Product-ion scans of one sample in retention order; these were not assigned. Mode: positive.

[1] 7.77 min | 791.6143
++++ (70-100%): 347.257
+++ (30-70%): 348.257
++ (10-30%): 747.381 541.209 467.351 373.658 353.238 351.173 349.278 345.239 336.062
+ (0-10%): 789.351 731.960 723.289 719.205 713.357 468.397 468.347 465.876 463.313 413.150 404.202 371.265 360.155 351.296 350.276 348.181 347.319 346.952 346.234 344.240 343.222 288.928 226.952 216.912 207.111

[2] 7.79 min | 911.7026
++++ (70-100%): 467.349
+++ (30-70%): 468.350
++ (10-30%): 911.704
+ (0-10%): 909.651 843.117 841.061 749.383 732.001 678.733 654.729 623.231 562.532 497.355 486.364 485.387 472.904 469.422 466.336 465.338 465.300 463.303 447.266 413.372 361.250 352.165 266.094 265.968 265.257 249.149 243.943 216.917 212.096 205.190 185.065 163.109 158.965

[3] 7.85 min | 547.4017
++++ (70-100%): 293.179
+++ (30-70%): 311.188
++ (10-30%): 547.404 545.367 467.350 297.172 294.176 280.181
+ (0-10%): 545.298 543.135 524.265 521.253 511.250 510.103 509.330 508.351 469.339 468.354 466.543 430.352 334.206 330.842 329.208 312.198 311.146 294.212 291.235 291.076 289.198 276.042 227.196 211.114 179.071 175.146 85.039

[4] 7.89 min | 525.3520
++++ (70-100%): 525.354 522.598
+++ (30-70%): 523.604 523.331 507.339
++ (10-30%): 522.536 505.350 482.369 464.327 463.315 462.312 429.358 416.656 305.920 293.182 288.914 239.262 177.116 176.122 147.041 109.107
+ (0-10%): 517.075 509.357 509.313 492.242 490.212 464.107 423.292 406.216 371.191 369.204 341.218 341.112 335.135 334.199 238.229

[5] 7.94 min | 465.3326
++++ (70-100%): 465.331
+++ (30-70%): 463.317
++ (10-30%): 462.328 325.250 185.138
+ (0-10%): 463.776 456.961 445.327 408.328 407.323 407.291 406.886 398.896 397.022 387.302 367.278 339.272 336.214 313.189 305.227 291.147 286.126 259.204 232.127 202.151 193.914 191.061 187.145 184.038 179.180 173.139 149.029 145.097 143.086 123.122 117.083

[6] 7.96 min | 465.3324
++++ (70-100%): 465.333
++ (10-30%): 463.319
+ (0-10%): 463.782 462.761 462.330 461.324 445.336 444.359 434.026 433.346 429.341 426.344 421.823 417.326 412.740 396.308 395.263 395.224 379.276 346.788 334.272 325.252 307.249 288.937 266.058 247.177 241.153 224.063 215.147 199.185 191.095 149.100 128.936 123.116 121.101

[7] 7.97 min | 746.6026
++++ (70-100%): 465.331
+++ (30-70%): 466.335 304.257
++ (10-30%): 307.225
+ (0-10%): 746.606 743.499 743.415 737.352 716.420 577.988 560.631 555.708 507.364 506.370 483.345 468.342 467.763 467.340 463.353 463.309 461.311 413.266 370.038 369.077 353.065 341.074 308.148 307.122 306.170 305.265 278.189 277.098 257.129 227.202 226.948 211.082

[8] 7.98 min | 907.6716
++++ (70-100%): 465.331
+++ (30-70%): 467.342 466.334
++ (10-30%): 907.675 853.784 506.363 468.339 463.329 462.324 461.323 226.948
+ (0-10%): 837.492 780.828 572.222 552.152 548.068 547.290 530.133 474.112 470.293 466.520 465.241 463.198 456.161 447.329 445.317 422.162 404.288 396.336 366.901 322.800 299.193 223.001 205.076 158.962 134.999

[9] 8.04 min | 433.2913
++++ (70-100%): 433.292
++ (10-30%): 415.278
+ (0-10%): 431.391 431.307 431.273 420.691 416.288 399.329 396.209 390.989 389.118 374.261 369.138 368.729 359.191 347.219 345.200 343.335 343.265 337.211 331.179 321.197 320.313 296.175 288.927 285.171 280.188 163.114 162.972 158.963 154.980 149.126 147.046 141.060 102.006 66.018

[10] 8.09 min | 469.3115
++++ (70-100%): 469.313
+++ (30-70%): 467.535 466.531
++ (10-30%): 467.338
+ (0-10%): 467.444 467.304 467.255 466.301 465.330 445.117 434.370 432.692 429.155 425.338 418.689 410.975 410.306 410.148 402.961 396.249 393.094 363.835 340.175 337.135 314.152 312.123 306.181 305.222 298.925 263.177 261.237 253.155 242.284 231.216 221.114 197.129

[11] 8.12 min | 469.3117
++++ (70-100%): 469.313
++ (10-30%): 467.534 466.537
+ (0-10%): 467.805 467.345 467.289 467.221 466.337 437.879 434.048 406.337 400.297 384.196 374.031 373.219 367.092 363.194 344.292 337.113 328.155 327.654 320.687 307.862 304.213 281.142 273.104 273.048 265.962 250.934 242.280 240.903 229.142 217.205 166.084 127.117 115.953

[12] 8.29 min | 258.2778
++++ (70-100%): 258.279
++ (10-30%): 256.306 256.264 220.124
+ (0-10%): 253.060 248.139 240.267 239.148 238.254 236.925 229.063 228.151 220.210 219.098 216.112 215.901 199.045 197.157 196.078 188.034 185.076 184.038 177.944 169.026 163.949 158.962 148.117 141.159 137.964 123.114 121.099 112.083 111.112

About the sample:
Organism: Cyanobacteria
Acquired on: maXis
Preparation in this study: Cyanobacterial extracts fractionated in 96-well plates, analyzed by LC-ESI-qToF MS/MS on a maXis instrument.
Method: LC-ESI-qToF MS/MS, maXis
Study: Cyanobacteria
MassIVE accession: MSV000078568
